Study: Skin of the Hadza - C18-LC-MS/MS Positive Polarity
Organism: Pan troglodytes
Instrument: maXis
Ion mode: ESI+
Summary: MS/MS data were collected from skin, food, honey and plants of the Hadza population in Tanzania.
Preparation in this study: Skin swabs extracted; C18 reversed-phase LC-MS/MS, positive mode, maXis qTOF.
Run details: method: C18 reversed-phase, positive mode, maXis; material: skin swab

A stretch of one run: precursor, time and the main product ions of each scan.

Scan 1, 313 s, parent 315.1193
top (above 60% of base peak): [149.0592]
high (25-60%): [150.0604	204.0233	228.9180]
mid (5-25%): [105.0310	148.8076	149.9570	172.0900	173.0903	191.0070	213.9733	214.9661	215.1119	223.0749	229.0805	244.9456	251.1013	258.0132	276.0947	286.8548	288.8788	291.0319	296.7306	304.7987]

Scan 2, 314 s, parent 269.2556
top (above 60% of base peak): [269.2574]
high (25-60%): [144.9021	186.1119]
mid (5-25%): [83.0813	101.0593	132.9878	149.0599	158.0814	172.0976	205.0867	209.1295	211.0921	219.0311	226.2486	229.2068	233.0910	237.0200	241.9706	242.9427	247.0504	247.0879	248.0044	253.9225	260.1925]
low (below 5%): [118.8423	187.1114]

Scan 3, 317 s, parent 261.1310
top (above 60% of base peak): [228.9735	261.1311]
high (25-60%): [95.0500	98.9741	113.0567	121.0466	142.9471	143.9949	147.0529	163.0123	179.1304	187.1017	202.9949	213.9687	218.1447	220.8931	221.0438	224.0156	237.0919	239.9106	243.1084	244.1449	246.7614]
mid (5-25%): [195.0686	204.1324	229.0908]

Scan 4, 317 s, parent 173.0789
top (above 60% of base peak): [173.0792]
high (25-60%): [114.0902	130.9854	150.0431]
mid (5-25%): [90.9035	105.0275	110.9724	111.9769	114.1424	125.9915	128.9834	129.0087	131.9337	132.0022	132.0799	137.1242	146.9926	149.1482	149.9432	150.0101	156.1063	170.0179]
low (below 5%): [90.0638	92.0597]

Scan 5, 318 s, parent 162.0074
top (above 60% of base peak): [139.9809]
high (25-60%): [83.0837	98.9583	100.9900	116.9949	118.9883	124.9915	141.9836	143.9960	146.9974	147.0336	149.9798	151.0383	160.0533	162.0095]
low (below 5%): [87.8959]

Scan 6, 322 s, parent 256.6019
top (above 60% of base peak): [245.0962]
high (25-60%): [199.0772	236.0883	254.1037]
mid (5-25%): [89.0594	107.0877	109.1010	115.9739	119.0836	135.0769	135.1160	145.0542	146.1242	153.1278	155.0058	161.0716	173.0055	173.9351	174.0977	178.0538	181.0173	189.0846	191.9633	198.0434	203.0494	217.0574	217.0837	227.0349	229.1036	233.0446	239.1503	240.1670	245.1937	246.0943	248.8591	251.0595]

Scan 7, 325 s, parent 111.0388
top (above 60% of base peak): [88.0224	97.0078	97.0254	99.0075	99.0214	100.0290]
high (25-60%): [100.9458]
mid (5-25%): [86.0231]

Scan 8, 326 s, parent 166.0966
top (above 60% of base peak): [84.9586	125.9857	143.9938	162.0057	166.0961]
high (25-60%): [107.0562	124.0883	125.0713]
mid (5-25%): [126.1341	149.8187]

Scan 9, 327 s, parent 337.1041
top (above 60% of base peak): [337.1041]
mid (5-25%): [151.0919	159.0084	171.1348	192.8974	219.1175	222.0793	223.0938	225.0818	230.0666	232.9222	237.1375	246.2616	253.9301	263.2751	276.9092	279.2233	280.2674	280.3340	288.9071	291.2028	292.9085	300.0391	302.9528	304.9389	306.8270	312.1539	314.1981	318.8637	319.2721	319.9368	334.0616]
low (below 5%): [313.2121	333.7746]

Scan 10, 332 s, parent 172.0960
top (above 60% of base peak): [114.0946	168.0893]
high (25-60%): [109.9616	110.0930	114.0774	116.9643	125.9821	131.9469	150.0156	156.0038]
mid (5-25%): [145.0986]

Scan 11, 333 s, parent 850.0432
top (above 60% of base peak): [807.9944]
high (25-60%): [131.0851	157.1034	194.0751	240.0729	246.9198	250.8688	254.0961	294.8095	295.2022	299.9200	304.1610	340.9384	359.9556	389.9632	391.9642	471.0483	472.2876	602.7618	636.9879	639.9971	643.4370	645.7186	657.9108	672.7880	675.9771	694.6896	694.8940	707.2861	720.8922	723.9167	793.1166]
mid (5-25%): [136.0712	153.0653	255.1348	810.0031]

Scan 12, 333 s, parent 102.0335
top (above 60% of base peak): [79.0178	88.0218]
mid (5-25%): [75.0112	91.0037	97.0272	100.0328]
low (below 5%): [79.0558	97.0782	97.1272]

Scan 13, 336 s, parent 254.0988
top (above 60% of base peak): [172.0968]
high (25-60%): [83.0853	101.0637	129.0944	135.1107	140.0404	176.0356	182.9717	214.0352	214.9728	222.2215	239.1409]
mid (5-25%): [186.9436	191.1397	212.2182	213.0068	219.1174	237.1619]

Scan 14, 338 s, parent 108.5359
top (above 60% of base peak): [86.9997	93.0927	95.0267	96.0099	97.0254	98.0143	107.0276]
mid (5-25%): [97.1353]

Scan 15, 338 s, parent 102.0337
top (above 60% of base peak): [88.0250]
high (25-60%): [79.0177	97.0269]
mid (5-25%): [80.0207	84.9589]

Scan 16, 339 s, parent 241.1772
top (above 60% of base peak): [81.0268	110.0683	123.1223	126.9684	154.9877	185.9907	193.9675	194.1253	198.9724]
high (25-60%): [108.0729	140.1062	200.0086	207.1284]
mid (5-25%): [99.0966	168.1593]

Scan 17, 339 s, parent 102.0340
top (above 60% of base peak): [79.0166	88.0223	97.0299]
high (25-60%): [84.9580	90.0184	100.0310]
mid (5-25%): [92.0424	93.9250]

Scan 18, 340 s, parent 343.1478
top (above 60% of base peak): [163.0765]
high (25-60%): [97.0627	105.0323	133.0824	139.0328	146.9899	168.1722	259.1684	277.1109	283.2743	300.9040	311.1114	314.1169	325.2179	327.1888	327.2540]
mid (5-25%): [239.1440	244.8844	246.8672	282.2746	291.9802	302.9734	319.0589	341.2622]
low (below 5%): [76.0325	325.7703	341.4165]

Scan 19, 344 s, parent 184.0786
top (above 60% of base peak): [84.9589	102.9675	105.0331	124.0397	141.9599	154.0266	176.0279]
high (25-60%): [87.0423	97.9679	101.0719	117.9819	124.0884	125.0737	125.9870	140.9903	143.9829	159.9451	159.9713	160.9373	161.9680	162.0039	162.1806	172.0934	173.9764	178.9947	181.0086]
mid (5-25%): [90.0940	114.1140	143.1087]

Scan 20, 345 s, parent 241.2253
top (above 60% of base peak): [81.0325	172.0992	183.0908	195.9810	241.2287]
high (25-60%): [129.0565	130.0046	150.0897	155.9627	186.2166	190.1933	239.0374]
mid (5-25%): [123.0876	158.0728]

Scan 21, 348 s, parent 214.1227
top (above 60% of base peak): [214.1212]
high (25-60%): [95.0835	100.9886	113.0595	135.9682	173.0714	173.9880	177.0329	197.1859	210.9792]
mid (5-25%): [107.0839	125.9878]

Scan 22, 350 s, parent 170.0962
top (above 60% of base peak): [170.0967]
high (25-60%): [93.0562	113.0439	163.0172]
mid (5-25%): [111.0572	126.9955	127.0134	147.9897	151.0309	160.0683	165.1003]
low (below 5%): [127.1703]

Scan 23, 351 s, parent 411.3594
top (above 60% of base peak): [411.3581]
high (25-60%): [239.0212	320.8551	321.3058	349.3274	350.3426	351.3444	368.3718	371.1588	376.3226]
mid (5-25%): [114.0885	123.1246	125.1337	188.9144	214.1605	226.2169	240.9863	252.2349	259.2423	307.9357	316.1608	316.3093	316.8329	320.3069	321.0083	332.2945	335.1638	343.2488	344.3547	347.8945	353.1355	367.3384	386.9706	393.3482	394.3148	409.3821]

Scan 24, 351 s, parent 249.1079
top (above 60% of base peak): [136.0746]
high (25-60%): [124.0884	144.9843	147.9897	186.0478	189.9734	204.0754	206.0913	214.0441	219.1736	225.0134	227.0849	232.0826	239.1903]
mid (5-25%): [178.0171]

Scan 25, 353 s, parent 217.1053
top (above 60% of base peak): [217.1052]
high (25-60%): [105.0316	133.9680	153.9822	172.9474	178.9974	198.0428	199.0962	199.1327]
mid (5-25%): [143.0850	157.0766	169.9891	195.0048	198.8746	205.0111]

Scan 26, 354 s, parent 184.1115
top (above 60% of base peak): [125.0938	143.9926	184.1080]
high (25-60%): [100.0511	101.9453	105.0377	124.0353	125.0671	141.9576	142.9614	162.0111	178.9974	180.0123	182.0936]
mid (5-25%): [84.9589	159.9728]
low (below 5%): [126.1054]

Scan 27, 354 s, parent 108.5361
top (above 60% of base peak): [87.0020]
high (25-60%): [97.0270	106.0297]

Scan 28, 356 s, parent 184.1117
top (above 60% of base peak): [184.1096]
high (25-60%): [84.9751	162.0039]
mid (5-25%): [84.9550	97.9689	105.0374	106.0751	107.0582	113.0965	124.0859	125.0711	125.1023	126.0983	141.9571	143.9563	144.0804	144.9863	159.0056	159.9684	160.9671	161.9650	167.0831	169.0876	179.0048	181.1097]
low (below 5%): [122.8443	163.0396	181.0107]

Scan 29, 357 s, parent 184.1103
top (above 60% of base peak): [143.9982	161.9728	184.1114]
high (25-60%): [97.9689	101.9511	106.0661	107.0665	125.9801	127.0894	141.9644	154.0559	155.9421	157.9971	162.0069	165.1205	168.0871	169.0861]
mid (5-25%): [117.9860	156.1407]

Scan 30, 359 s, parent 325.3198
top (above 60% of base peak): [325.3211]
high (25-60%): [228.1430	281.2628]
mid (5-25%): [98.9817	129.1076	172.0928	200.1853	210.1461	212.0816	254.0022	254.8934	267.2686	282.3141	284.2348	284.9425	285.0096	286.2730	303.0731	323.1945]
low (below 5%): [197.0137]

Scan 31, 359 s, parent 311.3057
top (above 60% of base peak): [311.3034]
high (25-60%): [176.0325	254.1005	294.2089	294.2635]
mid (5-25%): [97.0977	265.2038	266.1890	269.9553	270.9754	309.2059	309.2863]
low (below 5%): [196.1217	265.2297]

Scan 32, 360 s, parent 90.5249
top (above 60% of base peak): [88.0221]
high (25-60%): [79.0178	87.0049]
mid (5-25%): [79.9404]

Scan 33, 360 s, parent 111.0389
top (above 60% of base peak): [88.0199	89.0118	97.0272	100.0348	101.0195	106.0320	109.0338]
high (25-60%): [90.0069	98.9500	100.0109]
mid (5-25%): [90.0352	97.9853]

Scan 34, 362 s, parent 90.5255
top (above 60% of base peak): [79.0176]
high (25-60%): [88.0279	90.5228]
mid (5-25%): [88.2222	88.3100]

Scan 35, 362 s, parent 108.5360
top (above 60% of base peak): [94.0561	96.0098	97.0265	98.9404]

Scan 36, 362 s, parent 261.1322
top (above 60% of base peak): [261.1305]
high (25-60%): [168.0845	169.0939	184.1018	239.1040	245.0960]
mid (5-25%): [101.9451	113.0565	130.0494	136.9240	185.0754	195.9580	198.9949	201.1321	212.0734	216.1492	225.0639	233.0738	244.1134	257.0284]
low (below 5%): [88.0598]

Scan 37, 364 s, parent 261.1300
top (above 60% of base peak): [261.1306]
high (25-60%): [125.0291	186.1182	203.1391	224.9476	244.1011	259.1109]
mid (5-25%): [107.9675	169.0914	196.0331	198.0089	198.9837	204.0355	212.9227	237.9557	243.1236]
low (below 5%): [247.1422]

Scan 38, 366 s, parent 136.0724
top (above 60% of base peak): [136.0740]
high (25-60%): [113.0161	133.5298]
low (below 5%): [113.3672]

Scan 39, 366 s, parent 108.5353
top (above 60% of base peak): [97.5116	98.5099]
high (25-60%): [98.0129]
mid (5-25%): [87.5027	108.5361]
low (below 5%): [89.3987	103.4985]

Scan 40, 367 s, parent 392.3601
top (above 60% of base peak): [392.3599]
high (25-60%): [149.0227	349.3543]
mid (5-25%): [156.1799	161.1282	167.0390	176.8748	179.1614	180.8900	229.8967	229.9902	230.9228	235.8737	236.9406	273.0901	276.9377	278.8999	280.1198	291.1948	291.9349	296.2616	306.3105	311.1593	329.1797	330.0135	332.1298	348.9914	349.1734	350.1884	350.3644	353.1225	353.2757	357.3306	371.6666	375.3291	377.3378]
